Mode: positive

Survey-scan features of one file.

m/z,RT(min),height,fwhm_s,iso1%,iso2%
898.862,2.60,5.7e3,2,-,-
728.654,2.60,5.7e3,2,-,-
726.341,2.60,5.7e3,2,-,-
732.940,2.60,5.7e3,2,-,-
630.805,2.60,5.5e3,2,-,-
720.497,2.60,5.4e3,3,-,-
624.191,2.60,5.3e3,2,-,-
622.334,2.60,5.3e3,2,-,-
843.901,2.60,5.2e3,2,-,-
578.179,2.60,5.2e3,2,-,-
831.586,2.61,3.0e4,3,235,-
713.359,2.61,2.9e4,2,-,-
844.407,2.61,2.1e4,2,77,-
642.481,2.61,2.0e4,2,-,-
720.634,2.61,2.0e4,2,15,-
695.498,2.61,1.8e4,2,-,-
642.339,2.61,1.8e4,2,-,-
749.390,2.61,1.7e4,2,-,-
717.493,2.61,1.4e4,2,-,-
707.647,2.61,1.4e4,3,-,-
749.220,2.61,1.4e4,1,122,-
642.769,2.61,1.3e4,2,-,-
660.769,2.61,1.2e4,2,-,-
618.825,2.61,1.2e4,3,-,-
608.314,2.61,1.2e4,2,-,-
749.724,2.61,1.1e4,2,-,-
847.396,2.61,1.0e4,3,54,-
562.300,2.61,1.0e4,3,-,-
671.066,2.61,9.8e3,2,-,-
717.919,2.61,9.7e3,2,-,-
850.568,2.61,9.7e3,3,118,-
718.351,2.61,9.6e3,3,-,-
788.900,2.61,9.6e3,2,101,-
562.424,2.61,9.3e3,2,-,-
707.789,2.61,8.9e3,3,-,-
625.808,2.61,8.8e3,2,-,-
552.844,2.61,8.8e3,2,-,-
562.171,2.61,7.9e3,1,57,-
724.062,2.61,7.8e3,2,-,-
655.745,2.61,7.7e3,2,-,-
899.062,2.61,7.5e3,2,-,-
712.788,2.61,7.2e3,3,-,-
749.051,2.61,6.9e3,1,-,-
724.209,2.61,6.7e3,3,-,-
626.690,2.61,6.6e3,2,-,-
774.144,2.61,6.6e3,2,-,-
619.694,2.61,6.4e3,3,-,-
723.064,2.61,6.3e3,3,-,-
782.742,2.61,6.3e3,2,-,-
723.925,2.61,6.2e3,3,-,-
628.073,2.61,5.7e3,3,-,-
853.385,2.61,5.7e3,2,-,-
899.262,2.61,5.7e3,2,-,-
856.893,2.61,5.5e3,2,163,-
723.352,2.61,5.3e3,2,-,-
642.618,2.61,1.6e4,2,-,-
778.316,2.61,1.5e4,1,68,-
745.409,2.61,1.0e4,2,-,-
642.190,2.61,5.5e3,3,-,-
574.299,2.62,1.4e4,2,-,-
574.692,2.62,1.3e4,2,-,-
548.685,2.62,5.4e3,2,-,-
456.846,2.63,3.2e4,2,-,-
456.644,2.63,2.5e4,1,-,-
457.047,2.63,2.2e4,2,-,-
570.804,2.63,1.8e4,2,39,-
574.495,2.63,1.7e4,2,-,-
523.076,2.63,1.4e4,3,-,-
571.056,2.63,1.2e4,2,-,-
457.247,2.63,1.1e4,2,-,-
523.276,2.63,1.0e4,2,-,-
522.874,2.63,9.1e3,2,-,-
477.057,2.63,8.0e3,2,-,-
477.252,2.63,7.2e3,2,-,-
476.856,2.63,6.3e3,2,-,-
653.591,2.63,6.2e3,2,-,-
523.474,2.63,5.6e3,2,-,-
653.339,2.63,5.2e3,2,86,-
677.644,2.63,1.6e4,2,-,-
677.356,2.63,1.4e4,3,-,-
593.063,2.63,1.1e4,2,-,-
790.074,2.63,9.6e3,2,109,-
790.579,2.63,9.1e3,2,-,-
593.185,2.63,8.6e3,2,-,-
592.814,2.63,8.2e3,2,57,-
677.931,2.63,7.7e3,2,-,-
677.217,2.63,6.0e3,2,-,-
863.259,2.63,5.6e3,3,151,-
677.495,2.64,1.7e4,2,-,-
285.203,2.64,1.3e4,2,-,-
790.243,2.64,1.3e4,2,-,-
592.935,2.64,1.2e4,2,-,-
863.423,2.64,8.9e3,3,-,-
740.220,2.64,8.6e3,3,-,-
740.365,2.64,7.9e3,3,-,-
740.077,2.64,6.6e3,2,-,-
740.512,2.64,6.3e3,3,-,-
320.124,2.64,5.9e3,2,-,-
118.122,2.64,5.6e3,2,-,-
190.089,2.65,7.2e3,2,-,-
